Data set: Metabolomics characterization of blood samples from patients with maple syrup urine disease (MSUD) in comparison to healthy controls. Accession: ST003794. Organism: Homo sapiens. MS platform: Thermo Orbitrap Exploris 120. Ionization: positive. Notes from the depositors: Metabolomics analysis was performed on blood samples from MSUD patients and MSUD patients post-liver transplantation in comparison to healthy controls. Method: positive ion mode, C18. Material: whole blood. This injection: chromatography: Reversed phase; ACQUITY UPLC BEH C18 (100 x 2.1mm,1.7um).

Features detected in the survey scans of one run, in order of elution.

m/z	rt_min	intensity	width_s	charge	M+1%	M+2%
94.0454	4.81	1.3e8	7	-	-	-
103.5608	4.81	2.0e7	3	-	-	-
82.0656	4.81	1.9e7	8	-	-	-
82.5375	4.82	1.1e8	9	-	-	-
128.0192	4.82	4.0e7	3	-	-	-
80.0499	4.82	3.3e7	18	-	-	-
110.0089	4.82	3.1e7	6	-	-	-
95.0442	4.82	2.0e7	48	-	-	-
94.0454	4.87	1.3e8	3	-	-	-
73.5323	4.87	3.4e7	5	-	-	-
100.0246	4.87	1.6e7	26	-	-	-
103.5608	4.88	2.3e7	4	-	-	-
82.0142	4.90	1.6e7	7	-	-	-
94.0454	4.91	1.4e8	2	-	-	-
151.0351	4.91	1.3e8	5	-	-	-
128.0192	4.91	4.0e7	4	-	-	-
73.5323	4.91	3.3e7	5	1	2	-
110.0089	4.91	3.2e7	4	-	-	-
95.0442	4.91	2.3e7	2	-	-	-
123.0404	4.93	3.3e7	3	-	-	-
85.0848	4.93	1.6e7	3	-	-	-
82.5376	4.94	1.1e8	2	-	-	-
151.0351	4.96	1.3e8	3	-	-	-
94.0454	4.96	1.3e8	4	-	-	-
128.0192	4.96	4.0e7	4	-	-	-
103.5608	4.96	2.2e7	5	-	-	-
95.0442	4.96	2.0e7	3	-	-	-
82.5375	4.99	1.2e8	6	-	-	-
73.5323	4.99	3.4e7	5	-	-	-
84.0812	5.00	2.8e8	3	-	-	-
82.0656	5.03	1.9e7	11	-	-	-
85.0848	5.03	1.7e7	4	-	-	-
100.0246	5.06	1.6e7	3	-	-	-
84.0812	5.07	2.9e8	6	-	-	-
73.5323	5.07	3.7e7	3	-	-	-
142.0711	5.07	2.5e7	61	-	-	-
82.0142	5.07	1.8e7	8	-	-	-
128.0193	5.07	4.0e7	7	-	-	-
151.0351	5.08	1.4e8	8	-	-	-
102.1280	5.08	3.0e7	11	-	-	-
